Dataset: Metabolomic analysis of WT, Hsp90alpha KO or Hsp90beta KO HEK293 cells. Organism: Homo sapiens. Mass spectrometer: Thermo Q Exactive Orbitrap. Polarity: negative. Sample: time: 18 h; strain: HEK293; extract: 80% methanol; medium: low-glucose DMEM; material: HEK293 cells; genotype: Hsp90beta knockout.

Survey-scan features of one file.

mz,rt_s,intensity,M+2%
278.062,485,2.1e5,-
172.015,485,9.2e4,-
253.117,485,8.3e4,-
313.125,485,6.9e4,-
420.073,485,6.8e4,-
132.982,485,5.7e4,-
230.034,485,5.3e4,-
302.056,485,4.4e4,-
212.033,485,3.4e4,-
272.045,486,3.8e5,-
311.110,486,1.9e5,-
338.071,486,1.8e5,-
251.101,486,6.6e4,-
248.000,486,5.9e4,-
393.113,486,5.7e4,-
116.039,486,5.6e4,-
116.105,486,5.1e4,-
116.078,486,5.1e4,-
236.051,486,3.8e4,-
189.031,486,3.8e4,-
414.056,486,3.6e4,-
101.036,486,3.5e4,-
256.067,488,3.8e5,14
217.083,488,3.2e5,-
116.068,488,2.0e5,-
115.053,488,1.3e5,-
329.103,488,3.8e4,-
210.043,488,3.4e4,-
299.086,488,3.2e4,-
357.022,488,3.2e4,-
187.038,489,2.3e5,-
219.977,489,8.1e4,-
168.078,489,6.7e4,-
327.087,489,5.6e4,-
241.093,489,4.5e4,-
139.017,489,4.3e4,-
247.093,489,4.0e4,-
266.124,489,3.5e4,-
156.078,490,3.7e5,-
211.082,490,3.0e5,-
216.099,490,9.0e4,-
152.002,490,7.4e4,-
192.055,490,6.9e4,-
189.035,490,6.8e4,-
118.069,490,6.0e4,-
155.074,490,5.2e4,-
204.000,490,3.4e4,-
213.089,490,3.2e4,-
146.966,491,3.0e5,-
292.041,491,2.3e5,-
114.052,491,1.6e5,-
154.071,491,8.9e4,-
220.093,491,5.8e4,-
423.069,491,5.7e4,-
267.997,491,5.1e4,-
374.044,491,4.8e4,-
407.092,491,4.0e4,-
273.021,491,3.4e4,-
197.067,491,3.3e4,-
325.089,493,1.0e5,-
232.020,493,1.0e5,-
288.999,493,6.6e4,-
131.044,493,6.5e4,-
261.980,493,5.6e4,-
265.080,493,4.8e4,-
443.065,493,4.7e4,-
246.002,493,3.9e4,-
188.056,493,3.7e4,-
214.057,493,3.6e4,-
185.994,494,4.9e5,35
280.104,494,3.6e5,-
150.017,494,3.0e5,-
337.018,494,1.6e5,-
285.120,494,8.5e4,-
240.049,494,7.8e4,-
512.087,494,6.4e4,-
413.004,494,3.5e4,-
368.107,494,3.4e4,-
128.030,495,5.1e5,-
128.028,495,1.8e5,-
128.027,495,1.3e5,-
341.066,495,8.6e4,-
340.070,495,6.1e4,-
147.066,495,5.8e4,-
342.042,495,5.5e4,-
122.033,495,4.5e4,-
482.025,495,4.4e4,-
515.061,495,4.1e4,-
128.039,496,5.4e5,-
89.027,496,1.7e5,-
127.996,496,1.3e5,-
364.037,496,1.3e5,-
339.123,496,9.7e4,-
358.020,496,9.6e4,-
331.000,496,7.2e4,-
339.015,496,5.4e4,-
158.910,496,4.7e4,-
284.144,496,4.5e4,-
199.134,496,4.0e4,-
491.095,496,3.7e4,-
129.032,497,2.7e5,-
575.094,497,2.1e5,-
226.012,497,1.4e5,-
559.116,497,1.1e5,-
176.056,497,9.2e4,-
199.683,497,6.2e4,-
509.044,497,5.0e4,-
315.024,497,3.9e4,-
178.051,497,3.6e4,-
144.111,497,3.3e4,-
424.067,499,5.0e5,-
227.960,499,2.5e5,-
506.070,499,1.6e5,-
139.051,499,1.5e5,-
581.111,499,1.5e5,-
156.912,499,9.2e4,-
488.042,499,6.1e4,-
732.141,499,5.2e4,-
399.019,499,5.0e4,-
153.019,499,4.2e4,-
82.030,499,4.0e4,-
302.051,499,3.9e4,-
657.099,499,3.8e4,-
124.052,499,3.7e4,-
88.012,499,3.5e4,-
355.046,500,4.2e5,-
339.068,500,2.7e5,-
408.090,500,2.7e5,-
295.033,500,2.2e5,-
122.025,500,1.6e5,-
164.012,500,1.1e5,-
301.041,500,1.1e5,-
490.093,500,1.1e5,-
421.071,500,8.1e4,-
726.124,500,7.6e4,-
222.077,500,4.1e4,-
295.025,500,3.9e4,-
641.122,500,3.6e4,-
133.041,500,3.5e4,-
208.036,500,3.5e4,-
166.009,500,3.5e4,-
286.024,501,4.4e5,-
361.063,501,2.7e5,-
270.047,501,2.4e5,-
247.994,501,1.5e5,-
128.043,501,1.4e5,-
437.049,501,1.3e5,-
208.028,501,6.4e4,-
446.058,501,5.1e4,-
173.118,501,4.0e4,-
588.076,501,3.3e4,-
226.003,502,1.0e5,-
352.050,502,8.1e4,-
182.046,502,4.6e4,-
142.014,502,4.2e4,-
169.025,502,4.1e4,-
149.994,502,3.6e4,-
442.077,504,1.2e5,-
275.088,504,6.7e4,-
237.091,504,5.7e4,-
357.078,504,5.3e4,-
196.022,504,4.9e4,-
166.994,504,4.7e4,-
212.018,504,4.7e4,-
593.104,504,4.6e4,-
524.080,504,4.0e4,-
258.052,504,3.9e4,-
127.999,504,3.8e4,-
113.163,504,3.6e4,-
355.028,504,3.5e4,-
155.010,505,2.7e5,-
155.002,505,2.3e5,-
448.095,505,1.9e5,-
146.040,505,9.4e4,-
373.056,505,8.1e4,-
426.100,505,6.0e4,-
599.122,505,4.7e4,-
84.045,505,4.0e4,-
163.004,505,3.8e4,-
293.099,506,7.3e4,-
379.073,506,6.3e4,-
266.004,506,4.6e4,-
239.129,506,4.3e4,-
313.044,506,4.2e4,-
245.971,506,3.2e4,-
368.027,507,1.2e5,-
418.183,507,7.3e4,-
253.050,507,4.9e4,-
450.030,507,3.8e4,-
195.044,507,3.5e4,-
244.023,507,3.2e4,-
134.895,509,5.8e4,-
440.165,509,5.6e4,-
374.044,509,4.0e4,-
131.010,509,3.6e4,-
331.058,510,3.6e4,-
289.140,511,2.9e5,-
338.109,511,6.8e4,-
155.002,512,2.6e5,-
173.057,512,7.9e4,-
